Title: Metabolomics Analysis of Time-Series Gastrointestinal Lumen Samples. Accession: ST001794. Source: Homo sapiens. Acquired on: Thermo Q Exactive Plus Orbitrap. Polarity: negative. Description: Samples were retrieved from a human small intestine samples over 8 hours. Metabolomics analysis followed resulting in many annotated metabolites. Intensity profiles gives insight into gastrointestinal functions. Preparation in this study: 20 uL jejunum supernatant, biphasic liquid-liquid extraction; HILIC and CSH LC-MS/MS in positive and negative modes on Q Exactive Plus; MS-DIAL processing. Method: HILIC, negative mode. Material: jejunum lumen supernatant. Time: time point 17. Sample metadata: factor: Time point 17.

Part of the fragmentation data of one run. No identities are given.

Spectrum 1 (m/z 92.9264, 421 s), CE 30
strong (>30%): 92.926
medium (5-30%): 56.342 57.004 77.114 87.024

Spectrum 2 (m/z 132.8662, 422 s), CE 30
strong (>30%): 132.866
weak (<5%): 58.533

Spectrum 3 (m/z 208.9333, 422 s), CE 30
strong (>30%): 57.846 66.719 91.066 140.498 196.055

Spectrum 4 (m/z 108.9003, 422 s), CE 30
strong (>30%): 63.173 71.874 103.667

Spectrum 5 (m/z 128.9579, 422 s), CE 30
strong (>30%): 51.081 52.979 72.081 119.941

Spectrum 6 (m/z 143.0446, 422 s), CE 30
strong (>30%): 53.049 61.402 61.669 80.438 115.050

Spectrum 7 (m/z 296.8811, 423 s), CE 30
strong (>30%): 128.958
weak (<5%): 62.091 68.587 68.705 114.899 136.498 157.590

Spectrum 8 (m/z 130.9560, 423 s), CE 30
strong (>30%): 58.843 70.391 82.878 94.792 113.377

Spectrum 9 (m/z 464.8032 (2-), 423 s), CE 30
strong (>30%): 128.958
weak (<5%): 71.431 85.888 94.774 102.899 135.765 192.765 219.015 251.175 542.915 608.232

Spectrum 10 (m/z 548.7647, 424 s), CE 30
strong (>30%): 128.958
medium (5-30%): 197.047 212.920
weak (<5%): 304.202 501.311

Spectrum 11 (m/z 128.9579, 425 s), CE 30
strong (>30%): 72.258 99.145

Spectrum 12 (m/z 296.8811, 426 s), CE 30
strong (>30%): 128.958
medium (5-30%): 199.452
weak (<5%): 65.809 79.985 81.766 91.393 96.214 124.380 161.642 165.727 251.594

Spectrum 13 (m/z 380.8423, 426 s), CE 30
strong (>30%): 128.958
medium (5-30%): 198.285 198.306
weak (<5%): 54.272 73.484 76.082 141.534 159.741

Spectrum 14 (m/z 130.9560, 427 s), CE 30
strong (>30%): 60.345 60.954 70.038 78.353 115.250

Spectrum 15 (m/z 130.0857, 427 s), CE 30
strong (>30%): 130.086
medium (5-30%): 61.640 71.032 73.910 77.221 101.676 105.588

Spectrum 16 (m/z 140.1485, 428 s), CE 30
strong (>30%): 140.148
medium (5-30%): 53.304 72.003 75.009 113.663 128.564

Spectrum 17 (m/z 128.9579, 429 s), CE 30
strong (>30%): 57.829 75.275

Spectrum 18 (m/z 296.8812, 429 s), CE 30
strong (>30%): 128.958 199.449
medium (5-30%): 55.295 61.872 65.693 136.001 141.595 239.751

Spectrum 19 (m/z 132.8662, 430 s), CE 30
strong (>30%): 132.866
weak (<5%): 50.282

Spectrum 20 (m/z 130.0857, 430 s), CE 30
strong (>30%): 130.086
medium (5-30%): 61.214 69.232 91.177

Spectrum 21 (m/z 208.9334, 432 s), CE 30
strong (>30%): 53.143 59.531 61.212 66.000 72.473 75.860 80.845 82.837 111.810 171.584

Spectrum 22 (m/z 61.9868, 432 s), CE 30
strong (>30%): 61.987

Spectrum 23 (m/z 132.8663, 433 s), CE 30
strong (>30%): 132.866
weak (<5%): 57.997 97.560

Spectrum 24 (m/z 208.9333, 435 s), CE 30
strong (>30%): 58.557 67.221 72.002 75.595 86.495 172.957 201.592

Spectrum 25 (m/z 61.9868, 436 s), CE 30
strong (>30%): 61.987

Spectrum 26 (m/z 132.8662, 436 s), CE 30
strong (>30%): 132.866
weak (<5%): 76.463 101.867 128.173

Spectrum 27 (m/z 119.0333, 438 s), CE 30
strong (>30%): 59.012 69.040 103.944 110.047

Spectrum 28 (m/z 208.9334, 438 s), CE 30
strong (>30%): 93.284 148.697 163.713 172.956 196.462 201.593

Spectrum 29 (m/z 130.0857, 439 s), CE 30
strong (>30%): 130.086
medium (5-30%): 50.684 67.619 92.439

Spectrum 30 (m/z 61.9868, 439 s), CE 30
strong (>30%): 61.987

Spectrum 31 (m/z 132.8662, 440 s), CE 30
strong (>30%): 132.866
weak (<5%): 102.771 107.758 120.745

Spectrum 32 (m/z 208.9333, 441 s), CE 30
strong (>30%): 57.864 65.997 70.322 91.788 99.773 100.958

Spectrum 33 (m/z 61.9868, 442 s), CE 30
strong (>30%): 61.987

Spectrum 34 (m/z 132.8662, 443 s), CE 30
strong (>30%): 132.866
weak (<5%): 67.417 87.599 107.921

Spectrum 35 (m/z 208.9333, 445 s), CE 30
strong (>30%): 111.515 172.957 201.598

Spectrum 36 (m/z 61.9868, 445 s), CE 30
strong (>30%): 61.987

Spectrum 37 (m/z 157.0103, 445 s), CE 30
strong (>30%): 89.023

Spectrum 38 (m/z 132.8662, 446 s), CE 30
strong (>30%): 132.866
weak (<5%): 62.244 69.732 130.670

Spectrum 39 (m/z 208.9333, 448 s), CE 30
strong (>30%): 53.449 54.607 58.769 59.503 108.273 118.127 127.134 173.233 188.241

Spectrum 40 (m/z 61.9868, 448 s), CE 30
strong (>30%): 61.987

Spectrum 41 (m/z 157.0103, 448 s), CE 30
strong (>30%): 89.023

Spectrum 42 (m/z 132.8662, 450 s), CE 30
strong (>30%): 132.866
weak (<5%): 50.586 54.251 54.908

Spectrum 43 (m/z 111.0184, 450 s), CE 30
strong (>30%): 111.018
medium (5-30%): 67.029 68.013
weak (<5%): 73.106

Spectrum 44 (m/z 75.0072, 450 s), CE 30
strong (>30%): 75.007
medium (5-30%): 60.094

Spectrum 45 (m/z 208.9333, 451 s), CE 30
strong (>30%): 51.028 52.387 52.928 56.498 57.866 99.890 201.581

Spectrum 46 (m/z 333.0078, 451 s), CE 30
strong (>30%): 111.018 155.008
weak (<5%): 176.991 333.009

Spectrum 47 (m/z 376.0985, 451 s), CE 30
strong (>30%): 111.018 155.008
medium (5-30%): 127.924 159.151

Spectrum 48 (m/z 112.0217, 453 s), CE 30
strong (>30%): 112.022
medium (5-30%): 68.032 69.016 90.901

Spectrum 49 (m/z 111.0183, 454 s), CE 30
strong (>30%): 111.018
medium (5-30%): 67.029 68.013
weak (<5%): 50.754 52.712 75.309

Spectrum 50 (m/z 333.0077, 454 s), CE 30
strong (>30%): 111.018 155.008
weak (<5%): 176.991

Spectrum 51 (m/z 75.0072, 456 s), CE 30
strong (>30%): 75.007
weak (<5%): 59.989 70.345 72.991

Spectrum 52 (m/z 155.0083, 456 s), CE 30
strong (>30%): 111.018

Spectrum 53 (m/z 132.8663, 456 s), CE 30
strong (>30%): 132.866
weak (<5%): 66.467 75.591 108.619 108.813 119.516 127.382

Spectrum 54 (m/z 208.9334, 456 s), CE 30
strong (>30%): 54.080 57.062 62.062 62.073 69.925 73.922 79.066 97.032 111.919 113.024 119.068 135.899 143.839 146.128 149.905 150.854 154.203 158.874 161.991 164.887 169.206 206.255

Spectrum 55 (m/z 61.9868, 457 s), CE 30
strong (>30%): 61.987

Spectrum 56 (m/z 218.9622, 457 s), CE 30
strong (>30%): 154.946 172.956
medium (5-30%): 77.060 77.712 78.624 89.677
weak (<5%): 144.676 147.621

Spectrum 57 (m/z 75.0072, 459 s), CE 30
strong (>30%): 75.007
weak (<5%): 50.598 59.397 72.561 72.751

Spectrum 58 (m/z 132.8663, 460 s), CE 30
strong (>30%): 132.866
weak (<5%): 128.904

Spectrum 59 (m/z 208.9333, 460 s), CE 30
strong (>30%): 108.044
medium (5-30%): 122.109 165.066

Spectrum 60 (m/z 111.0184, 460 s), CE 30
strong (>30%): 111.018
medium (5-30%): 59.845 68.834 80.106
